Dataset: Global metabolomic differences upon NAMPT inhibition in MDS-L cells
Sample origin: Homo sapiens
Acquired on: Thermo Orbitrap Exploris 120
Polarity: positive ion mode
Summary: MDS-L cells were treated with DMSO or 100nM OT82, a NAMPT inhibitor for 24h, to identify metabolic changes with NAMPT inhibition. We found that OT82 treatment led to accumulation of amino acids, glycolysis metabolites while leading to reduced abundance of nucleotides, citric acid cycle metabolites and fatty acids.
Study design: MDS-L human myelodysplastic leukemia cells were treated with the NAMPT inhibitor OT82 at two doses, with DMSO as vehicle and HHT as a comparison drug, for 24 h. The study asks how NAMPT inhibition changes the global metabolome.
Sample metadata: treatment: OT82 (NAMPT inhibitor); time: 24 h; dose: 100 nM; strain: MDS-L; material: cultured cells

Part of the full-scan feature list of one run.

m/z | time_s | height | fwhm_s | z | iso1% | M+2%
158.964 | 125 | 2.3e5 | 4 | - | - | -
430.914 | 125 | 2.0e5 | 7 | - | - | -
99.055 | 125 | 1.7e5 | 4 | - | - | -
211.169 | 125 | 1.6e5 | 3 | - | - | -
393.740 | 125 | 1.4e5 | 8 | - | - | -
804.552 | 125 | 1.2e5 | 9 | - | - | -
193.159 | 125 | 1.2e5 | 2 | - | - | -
806.570 | 125 | 1.2e5 | 11 | 1 | 65 | -
768.590 | 125 | 1.2e5 | 10 | - | - | -
76.039 | 125 | 1.1e5 | 1 | - | - | -
223.169 | 125 | 1.0e5 | 3 | - | - | -
357.301 | 125 | 1.0e5 | 4 | - | - | -
175.148 | 125 | 9.7e4 | 2 | - | - | -
183.988 | 125 | 9.3e4 | 2 | - | - | -
74.060 | 125 | 7.7e4 | 4 | - | - | -
418.748 | 125 | 7.6e4 | 6 | - | - | -
678.507 | 125 | 7.4e4 | 7 | - | - | -
362.853 | 125 | 5.8e4 | 4 | - | - | -
788.557 | 125 | 5.2e4 | 7 | - | - | -
227.955 | 125 | 5.2e4 | 6 | - | - | -
123.080 | 125 | 5.2e4 | 3 | - | - | -
752.522 | 125 | 4.9e4 | 10 | - | - | -
431.756 | 125 | 4.7e4 | 7 | - | - | -
133.101 | 125 | 4.6e4 | 2 | - | - | -
172.006 | 125 | 4.2e4 | 5 | - | - | -
255.159 | 126 | 2.3e5 | 1 | - | - | -
781.557 | 126 | 1.9e5 | 8 | - | - | -
191.164 | 126 | 1.9e5 | 2 | - | - | -
139.112 | 126 | 1.5e5 | 3 | - | - | -
200.972 | 126 | 1.5e5 | 4 | - | - | -
352.793 | 126 | 1.4e5 | 9 | - | - | -
416.352 | 126 | 1.3e5 | 1 | - | - | -
752.559 | 126 | 1.3e5 | 11 | - | - | -
294.865 | 126 | 9.7e4 | 6 | - | - | -
223.064 | 126 | 9.4e4 | 1 | - | - | -
498.902 | 126 | 9.2e4 | 6 | - | - | -
832.585 | 126 | 7.7e4 | 10 | - | - | -
349.199 | 126 | 6.0e4 | 3 | - | - | -
109.524 | 126 | 5.6e4 | 5 | - | - | -
283.263 | 126 | 5.5e4 | 2 | - | - | -
102.092 | 126 | 5.4e4 | 9 | - | - | -
769.053 | 126 | 5.2e4 | 5 | - | - | -
778.537 | 126 | 5.1e4 | 5 | - | - | -
719.542 | 126 | 4.5e4 | 8 | - | - | -
808.585 | 126 | 3.9e5 | 11 | 1 | 57 | -
398.327 | 126 | 3.4e5 | 2 | 1 | 21 | -
768.554 | 126 | 2.1e5 | 11 | - | - | -
734.563 | 126 | 1.4e5 | 9 | - | - | -
850.555 | 126 | 1.2e5 | 6 | 1 | 48 | -
100.112 | 126 | 1.1e5 | 21 | - | - | -
420.764 | 126 | 8.6e4 | 12 | - | - | -
400.764 | 126 | 8.4e4 | 1 | - | - | -
831.571 | 126 | 7.4e4 | 6 | - | - | -
108.023 | 126 | 6.9e4 | 4 | - | - | -
794.570 | 126 | 6.9e4 | 3 | - | - | -
284.910 | 126 | 6.6e4 | 4 | - | - | -
726.505 | 126 | 6.3e4 | 6 | - | - | -
745.594 | 126 | 6.0e4 | 10 | - | - | -
790.574 | 126 | 4.9e4 | 3 | - | - | -
262.178 | 126 | 3.9e4 | 1 | - | - | -
754.537 | 126 | 4.0e5 | 10 | 1 | 39 | -
99.014 | 126 | 2.5e5 | 6 | - | - | -
409.220 | 126 | 2.2e5 | 3 | - | - | -
195.174 | 126 | 1.6e5 | 1 | - | - | -
294.939 | 126 | 1.5e5 | 6 | - | - | -
227.125 | 126 | 1.0e5 | 2 | - | - | -
351.214 | 126 | 9.4e4 | 3 | - | - | -
702.544 | 126 | 6.5e4 | 1 | - | - | -
502.302 | 126 | 6.5e4 | 2 | - | - | -
163.991 | 126 | 5.9e4 | 11 | - | - | -
224.989 | 126 | 5.5e4 | 4 | - | - | -
793.544 | 126 | 4.8e4 | 6 | - | - | -
166.097 | 126 | 4.4e4 | 4 | - | - | -
745.559 | 126 | 3.7e4 | 2 | - | - | -
348.326 | 126 | 1.8e5 | 2 | - | - | -
177.164 | 126 | 1.8e5 | 2 | - | - | -
88.076 | 126 | 1.3e5 | 19 | - | - | -
352.898 | 126 | 1.1e5 | 7 | - | - | -
788.608 | 126 | 1.1e5 | 11 | - | - | -
153.127 | 126 | 9.4e4 | 2 | - | - | -
199.180 | 126 | 9.4e4 | 6 | - | - | -
420.885 | 126 | 8.7e4 | 8 | - | - | -
822.524 | 126 | 6.6e4 | 8 | 1 | 42 | -
75.100 | 126 | 5.0e4 | 5 | - | - | -
249.146 | 126 | 4.7e4 | 6 | - | - | -
727.564 | 126 | 4.5e4 | 9 | - | - | -
131.162 | 126 | 3.8e4 | 3 | - | - | -
180.138 | 126 | 3.1e4 | 2 | - | - | -
279.093 | 127 | 4.2e5 | 2 | 1 | 23 | -
295.227 | 127 | 2.8e5 | 2 | - | - | -
313.238 | 127 | 2.3e5 | 2 | - | - | -
301.076 | 127 | 1.3e5 | 2 | - | - | -
185.154 | 127 | 1.1e5 | 3 | - | - | -
151.075 | 127 | 8.2e4 | 2 | - | - | -
805.556 | 127 | 6.6e4 | 8 | - | - | -
792.591 | 127 | 5.8e4 | 11 | - | - | -
213.600 | 127 | 5.7e4 | 2 | - | - | -
754.062 | 127 | 4.3e4 | 2 | - | - | -
344.215 | 127 | 3.9e4 | 3 | - | - | -
361.198 | 127 | 3.8e4 | 1 | - | - | -
556.860 | 127 | 3.0e4 | 2 | - | - | -
113.071 | 127 | 4.0e5 | 1 | - | - | -
256.300 | 127 | 2.2e5 | 3 | 1 | 18 | -
218.920 | 127 | 1.1e5 | 10 | - | - | -
830.568 | 127 | 9.5e4 | 8 | - | - | -
375.212 | 127 | 8.9e4 | 2 | - | - | -
86.097 | 127 | 5.1e4 | 9 | - | - | -
346.223 | 127 | 3.9e4 | 2 | - | - | -
167.143 | 127 | 3.3e4 | 1 | - | - | -
616.464 | 127 | 3.2e4 | 2 | - | - | -
112.112 | 127 | 3.2e4 | 3 | - | - | -
337.199 | 127 | 3.1e4 | 2 | - | - | -
90.055 | 127 | 2.7e4 | 2 | - | - | -
453.168 | 127 | 3.2e5 | 1 | - | - | -
780.553 | 127 | 2.7e5 | 10 | - | - | -
192.138 | 127 | 1.4e5 | 2 | - | - | -
432.238 | 127 | 1.2e5 | 1 | - | - | -
322.259 | 127 | 8.2e4 | 4 | - | - | -
272.258 | 127 | 7.4e4 | 2 | - | - | -
524.371 | 127 | 6.6e4 | 4 | - | - | -
294.240 | 127 | 5.2e4 | 1 | - | - | -
618.090 | 127 | 5.1e4 | 2 | - | - | -
428.270 | 127 | 4.6e4 | 3 | - | - | -
738.544 | 127 | 4.6e4 | 3 | - | - | -
383.259 | 127 | 4.5e4 | 3 | - | - | -
783.069 | 127 | 4.2e4 | 5 | - | - | -
165.091 | 127 | 4.1e4 | 2 | - | - | -
367.209 | 127 | 4.0e4 | 3 | - | - | -
203.201 | 127 | 4.0e4 | 1 | - | - | -
286.238 | 127 | 3.9e4 | 3 | - | - | -
237.149 | 127 | 3.7e4 | 2 | - | - | -
132.035 | 127 | 3.5e4 | 2 | - | - | -
343.267 | 127 | 3.5e4 | 2 | - | - | -
197.154 | 127 | 3.3e4 | 2 | - | - | -
358.259 | 127 | 3.2e4 | 2 | - | - | -
139.963 | 127 | 3.0e4 | 3 | - | - | -
105.520 | 127 | 2.9e4 | 2 | - | - | -
767.542 | 127 | 2.7e4 | 2 | - | - | -
267.195 | 127 | 2.5e4 | 2 | - | - | -
370.355 | 127 | 3.8e5 | 18 | - | - | -
102.128 | 127 | 2.6e5 | 11 | - | - | -
362.926 | 127 | 2.5e5 | 7 | - | - | -
330.337 | 127 | 2.2e5 | 2 | 1 | 21 | -
372.882 | 127 | 1.2e5 | 6 | - | - | -
171.138 | 127 | 9.6e4 | 5 | - | - | -
180.990 | 127 | 7.3e4 | 12 | - | - | -
181.122 | 127 | 6.1e4 | 3 | - | - | -
424.342 | 127 | 5.1e4 | 2 | - | - | -
88.112 | 127 | 4.7e4 | 6 | - | - | -
381.243 | 127 | 3.7e4 | 2 | - | - | -
184.001 | 127 | 3.7e4 | 2 | - | - | -
351.178 | 127 | 3.5e4 | 1 | - | - | -
503.296 | 127 | 3.4e4 | 2 | - | - | -
388.269 | 127 | 3.1e4 | 2 | - | - | -
123.080 | 127 | 2.8e4 | 2 | - | - | -
342.264 | 127 | 2.6e4 | 2 | - | - | -
304.894 | 128 | 2.5e5 | 7 | - | - | -
314.305 | 128 | 2.0e5 | 2 | 1 | 22 | -
418.280 | 128 | 1.6e5 | 2 | - | - | -
446.311 | 128 | 1.6e5 | 2 | 1 | 31 | -
439.210 | 128 | 7.7e4 | 2 | - | - | -
209.946 | 128 | 7.5e4 | 6 | - | - | -
558.421 | 128 | 7.4e4 | 2 | - | - | -
183.988 | 128 | 7.0e4 | 2 | - | - | -
274.201 | 128 | 6.9e4 | 3 | - | - | -
323.183 | 128 | 6.5e4 | 2 | - | - | -
302.233 | 128 | 6.4e4 | 4 | - | - | -
441.210 | 128 | 4.4e4 | 2 | - | - | -
516.317 | 128 | 4.2e4 | 2 | - | - | -
708.512 | 128 | 4.0e4 | 2 | - | - | -
445.314 | 128 | 3.0e4 | 2 | - | - | -
211.133 | 128 | 3.0e4 | 2 | - | - | -
158.964 | 128 | 3.2e5 | 4 | - | - | -
493.241 | 128 | 9.4e4 | 2 | - | - | -
383.243 | 128 | 7.7e4 | 2 | - | - | -
563.377 | 128 | 7.5e4 | 2 | - | - | -
225.148 | 128 | 6.1e4 | 2 | - | - | -
315.214 | 128 | 4.2e4 | 2 | - | - | -
722.513 | 128 | 2.8e4 | 2 | - | - | -
124.087 | 128 | 3.1e5 | 3 | - | - | -
299.183 | 128 | 3.1e5 | 6 | - | - | -
311.185 | 128 | 1.1e5 | 1 | - | - | -
297.133 | 128 | 8.8e4 | 3 | - | - | -
291.157 | 128 | 6.9e4 | 2 | - | - | -
331.002 | 128 | 6.6e4 | 1 | - | - | -
239.163 | 128 | 4.9e4 | 2 | - | - | -
357.261 | 128 | 2.6e4 | 1 | - | - | -
281.295 | 129 | 3.9e5 | 2 | 1 | 18 | -
198.185 | 129 | 2.9e5 | 1 | - | - | -
327.008 | 129 | 2.1e5 | 1 | - | - | -
329.005 | 129 | 1.6e5 | 2 | - | - | -
225.196 | 129 | 6.8e4 | 1 | - | - | -
371.358 | 129 | 5.5e4 | 4 | - | - | -
431.206 | 129 | 5.3e4 | 3 | - | - | -
476.264 | 129 | 4.3e4 | 2 | - | - | -
305.172 | 129 | 3.7e4 | 3 | - | - | -
411.740 | 129 | 3.7e4 | 2 | - | - | -
350.290 | 129 | 3.2e4 | 2 | - | - | -
507.257 | 129 | 1.1e5 | 2 | - | - | -
194.154 | 129 | 7.4e4 | 2 | - | - | -
229.141 | 129 | 3.6e4 | 4 | - | - | -
340.321 | 129 | 2.0e5 | 2 | 1 | 38 | -
90.009 | 129 | 1.1e5 | 2 | - | - | -
376.357 | 129 | 7.4e4 | 2 | - | - | -
530.333 | 129 | 4.8e4 | 1 | - | - | -
110.009 | 129 | 3.4e4 | 2 | - | - | -
154.967 | 129 | 3.1e4 | 2 | - | - | -
573.169 | 129 | 1.4e5 | 3 | - | - | -
360.363 | 129 | 8.5e4 | 4 | - | - | -
494.254 | 130 | 4.4e5 | 1 | - | - | -
165.076 | 130 | 3.8e5 | 2 | - | - | -
256.582 | 130 | 2.8e5 | 1 | - | - | -
515.136 | 130 | 2.7e5 | 3 | - | - | -
80.037 | 130 | 2.1e5 | 7 | - | - | -
254.585 | 130 | 1.5e5 | 3 | - | - | -
234.071 | 130 | 1.0e5 | 2 | - | - | -
91.055 | 130 | 4.9e5 | 2 | - | - | -
135.080 | 130 | 4.0e5 | 2 | - | - | -
244.075 | 130 | 1.1e5 | 1 | - | - | -
537.119 | 130 | 1.1e5 | 2 | - | - | -
240.268 | 130 | 4.8e5 | 3 | 1 | 19 | -
271.188 | 130 | 1.9e5 | 2 | - | - | -
83.208 | 130 | 1.8e5 | 2 | - | - | -
641.156 | 130 | 1.8e5 | 3 | - | - | -
134.097 | 130 | 1.7e5 | 3 | - | - | -
856.375 | 130 | 1.3e5 | 1 | - | - | -
295.191 | 130 | 2.5e5 | 2 | - | - | -
205.017 | 130 | 2.0e5 | 8 | - | - | -
134.095 | 130 | 1.7e5 | 3 | - | - | -
495.153 | 130 | 1.5e5 | 3 | - | - | -
264.588 | 130 | 1.5e5 | 2 | - | - | -
277.096 | 130 | 1.5e5 | 2 | - | - | -
158.964 | 131 | 3.2e5 | 2 | - | - | -
92.057 | 131 | 2.5e5 | 2 | - | - | -
174.128 | 131 | 1.9e5 | 10 | - | - | -
170.096 | 131 | 1.8e5 | 6 | - | - | -
780.553 | 131 | 1.3e5 | 1 | - | - | -
725.557 | 131 | 1.2e5 | 7 | - | - | -
332.253 | 132 | 1.7e5 | 2 | - | - | -
809.587 | 132 | 1.3e5 | 2 | - | - | -
766.575 | 132 | 7.8e4 | 2 | - | - | -
304.894 | 132 | 2.9e5 | 11 | - | - | -
455.166 | 132 | 1.1e5 | 2 | - | - | -
180.990 | 132 | 1.0e5 | 7 | - | - | -
88.509 | 132 | 9.6e4 | 6 | - | - | -
112.018 | 132 | 4.0e5 | 7 | - | - | -
426.358 | 132 | 2.3e5 | 3 | - | - | -
101.071 | 133 | 2.0e5 | 1 | - | - | -
328.357 | 133 | 1.7e5 | 2 | - | - | -
100.510 | 133 | 9.5e4 | 5 | - | - | -
752.559 | 133 | 6.6e4 | 5 | - | - | -
127.039 | 133 | 5.8e4 | 2 | - | - | -
144.066 | 133 | 2.7e4 | 4 | - | - | -
90.507 | 133 | 1.0e5 | 2 | - | - | -
172.956 | 133 | 8.3e4 | 5 | - | - | -
77.999 | 133 | 7.8e4 | 2 | - | - | -
132.531 | 133 | 7.6e4 | 7 | - | - | -
163.991 | 133 | 6.4e4 | 5 | - | - | -
503.356 | 133 | 5.0e4 | 3 | - | - | -
435.178 | 133 | 4.8e4 | 2 | - | - | -
408.257 | 133 | 4.8e4 | 2 | - | - | -
174.953 | 133 | 4.7e4 | 3 | - | - | -
99.011 | 133 | 3.8e4 | 2 | - | - | -
451.209 | 133 | 1.8e5 | 2 | - | - | -
346.347 | 133 | 1.6e5 | 2 | - | - | -
183.988 | 133 | 6.9e4 | 5 | - | - | -
429.227 | 133 | 6.8e4 | 2 | - | - | -
352.291 | 133 | 6.1e4 | 3 | - | - | -
256.227 | 133 | 6.1e4 | 2 | - | - | -
371.277 | 133 | 4.3e4 | 4 | - | - | -
116.071 | 133 | 4.1e4 | 3 | - | - | -
788.608 | 133 | 3.4e4 | 4 | - | - | -
158.964 | 133 | 4.3e5 | 2 | - | - | -
358.347 | 133 | 1.8e5 | 3 | - | - | -
191.143 | 133 | 7.9e4 | 1 | - | - | -
402.228 | 133 | 4.6e4 | 2 | - | - | -
168.919 | 133 | 4.0e4 | 5 | - | - | -
474.285 | 134 | 3.0e5 | 4 | 1 | 35 | -
430.259 | 134 | 2.6e5 | 2 | 1 | 30 | -
111.522 | 134 | 1.3e5 | 4 | - | - | -
407.183 | 134 | 9.3e4 | 1 | - | - | -
90.507 | 134 | 8.4e4 | 4 | - | - | -
552.285 | 134 | 6.2e4 | 2 | - | - | -
152.995 | 134 | 5.8e4 | 5 | - | - | -
806.570 | 134 | 4.9e4 | 6 | - | - | -
385.201 | 134 | 4.8e4 | 1 | - | - | -
351.215 | 134 | 4.0e4 | 4 | - | - | -
461.309 | 134 | 3.8e4 | 1 | - | - | -
452.358 | 134 | 3.2e4 | 4 | - | - | -
529.209 | 134 | 3.2e4 | 1 | - | - | -
731.542 | 134 | 2.5e4 | 5 | - | - | -
183.080 | 134 | 1.5e5 | 1 | - | - | -
139.988 | 134 | 9.4e4 | 7 | - | - | -
337.235 | 134 | 6.5e4 | 3 | - | - | -
456.353 | 134 | 6.4e4 | 2 | - | - | -
235.133 | 134 | 6.2e4 | 1 | - | - | -
140.068 | 134 | 6.0e4 | 8 | - | - | -
726.561 | 134 | 5.8e4 | 4 | - | - | -
535.288 | 134 | 5.5e4 | 2 | - | - | -
257.115 | 134 | 4.4e4 | 2 | - | - | -
500.380 | 134 | 4.4e4 | 2 | - | - | -
496.385 | 134 | 4.2e4 | 3 | - | - | -
369.262 | 134 | 4.1e4 | 2 | - | - | -
406.244 | 134 | 4.1e4 | 1 | - | - | -
536.166 | 134 | 3.8e4 | 21 | - | - | -
718.575 | 134 | 3.6e4 | 2 | - | - | -
328.285 | 134 | 3.5e4 | 2 | - | - | -
376.357 | 134 | 3.5e4 | 2 | - | - | -
224.989 | 134 | 3.5e4 | 3 | - | - | -
213.142 | 134 | 3.3e4 | 6 | - | - | -
156.991 | 134 | 3.1e4 | 4 | - | - | -
132.035 | 134 | 2.8e4 | 2 | - | - | -
701.560 | 134 | 2.7e4 | 3 | - | - | -
766.538 | 134 | 2.7e4 | 5 | - | - | -
251.201 | 134 | 2.7e4 | 2 | - | - | -
545.366 | 134 | 2.6e4 | 2 | - | - | -
754.536 | 134 | 1.4e5 | 10 | 1 | 49 | -
90.009 | 134 | 9.9e4 | 4 | - | - | -
209.946 | 134 | 7.6e4 | 7 | - | - | -
367.332 | 134 | 5.9e4 | 1 | - | - | -
750.544 | 134 | 5.3e4 | 6 | - | - | -
331.189 | 134 | 5.3e4 | 1 | - | - | -
371.358 | 134 | 4.7e4 | 5 | - | - | -
306.895 | 134 | 4.3e4 | 4 | - | - | -
342.264 | 134 | 3.3e4 | 2 | - | - | -
794.606 | 134 | 3.3e4 | 5 | - | - | -
299.110 | 134 | 3.3e4 | 5 | - | - | -
586.453 | 134 | 3.0e4 | 2 | - | - | -
356.280 | 134 | 2.8e4 | 6 | - | - | -
430.840 | 134 | 2.6e4 | 2 | - | - | -
330.264 | 134 | 4.5e5 | 2 | 1 | 22 | -
302.233 | 134 | 3.8e5 | 2 | 1 | 17 | -
337.105 | 134 | 2.4e5 | 2 | - | - | -
285.206 | 134 | 1.8e5 | 2 | 1 | 15 | -
323.162 | 134 | 8.2e4 | 2 | - | - | -
502.280 | 134 | 8.0e4 | 2 | - | - | -
412.327 | 134 | 7.2e4 | 1 | - | - | -
373.256 | 134 | 6.7e4 | 1 | - | - | -
762.592 | 134 | 6.6e4 | 7 | - | - | -
444.274 | 134 | 6.4e4 | 1 | - | - | -
288.253 | 134 | 5.4e4 | 2 | - | - | -
551.225 | 134 | 5.3e4 | 1 | - | - | -
546.270 | 134 | 4.1e4 | 1 | - | - | -
187.148 | 134 | 4.1e4 | 2 | - | - | -
408.332 | 134 | 3.3e4 | 2 | - | - | -
181.988 | 134 | 3.2e4 | 3 | - | - | -
91.505 | 134 | 2.8e4 | 6 | - | - | -
227.201 | 134 | 2.7e4 | 2 | - | - | -
610.185 | 134 | 2.7e4 | 6 | - | - | -
558.364 | 134 | 2.5e4 | 1 | - | - | -
574.301 | 135 | 1.6e5 | 1 | 1 | 39 | -
329.230 | 135 | 9.5e4 | 2 | - | - | -
249.183 | 135 | 6.3e4 | 2 | - | - | -
679.461 | 135 | 5.9e4 | 2 | - | - | -
463.278 | 135 | 5.2e4 | 2 | - | - | -
368.425 | 135 | 5.0e4 | 8 | - | - | -
368.301 | 135 | 4.6e4 | 2 | - | - | -
532.327 | 135 | 4.6e4 | 1 | - | - | -
413.288 | 135 | 4.5e4 | 2 | - | - | -
319.188 | 135 | 4.3e4 | 3 | - | - | -
305.209 | 135 | 4.1e4 | 5 | - | - | -
367.246 | 135 | 3.6e4 | 2 | - | - | -
205.159 | 135 | 3.6e4 | 3 | - | - | -
223.169 | 135 | 3.5e4 | 3 | - | - | -
734.569 | 135 | 3.2e4 | 4 | - | - | -
277.177 | 135 | 3.1e4 | 4 | - | - | -
746.510 | 135 | 2.9e4 | 4 | - | - | -
230.140 | 135 | 2.8e4 | 6 | - | - | -
321.240 | 135 | 2.6e4 | 8 | - | - | -
488.301 | 135 | 1.2e5 | 2 | 1 | 33 | -
129.127 | 135 | 6.8e4 | 1 | - | - | -
804.553 | 135 | 5.8e4 | 8 | 1 | 56 | -
784.575 | 135 | 4.5e4 | 6 | - | - | -
704.523 | 135 | 4.1e4 | 5 | - | - | -
674.506 | 135 | 3.0e4 | 1 | - | - | -
314.269 | 135 | 3.0e4 | 6 | - | - | -
393.321 | 135 | 2.5e4 | 2 | - | - | -
446.254 | 135 | 8.6e4 | 5 | - | - | -
299.258 | 135 | 5.8e4 | 2 | - | - | -
465.225 | 135 | 4.1e4 | 2 | - | - | -
281.248 | 135 | 3.7e4 | 3 | - | - | -
230.211 | 135 | 3.6e4 | 2 | - | - | -
767.578 | 135 | 3.0e4 | 6 | - | - | -
832.585 | 135 | 2.9e4 | 7 | - | - | -
175.131 | 135 | 2.9e4 | 7 | - | - | -
504.360 | 135 | 2.9e4 | 5 | - | - | -
391.165 | 136 | 2.9e5 | 1 | 1 | 20 | -
450.217 | 136 | 2.5e5 | 2 | 1 | 26 | 44
427.141 | 136 | 1.9e5 | 2 | - | - | -
369.183 | 136 | 1.5e5 | 1 | - | - | -
386.209 | 136 | 1.4e5 | 1 | 1 | 14 | -
193.122 | 136 | 1.1e5 | 2 | - | - | -
768.554 | 136 | 8.7e4 | 9 | - | - | -
422.186 | 136 | 6.9e4 | 1 | - | - | -
361.233 | 136 | 4.7e4 | 2 | - | - | -
405.160 | 136 | 4.5e4 | 1 | - | - | -
830.568 | 136 | 4.2e4 | 8 | - | - | -
550.270 | 136 | 3.9e4 | 2 | - | - | -
291.193 | 136 | 3.6e4 | 3 | - | - | -
285.335 | 136 | 3.1e4 | 6 | - | - | -
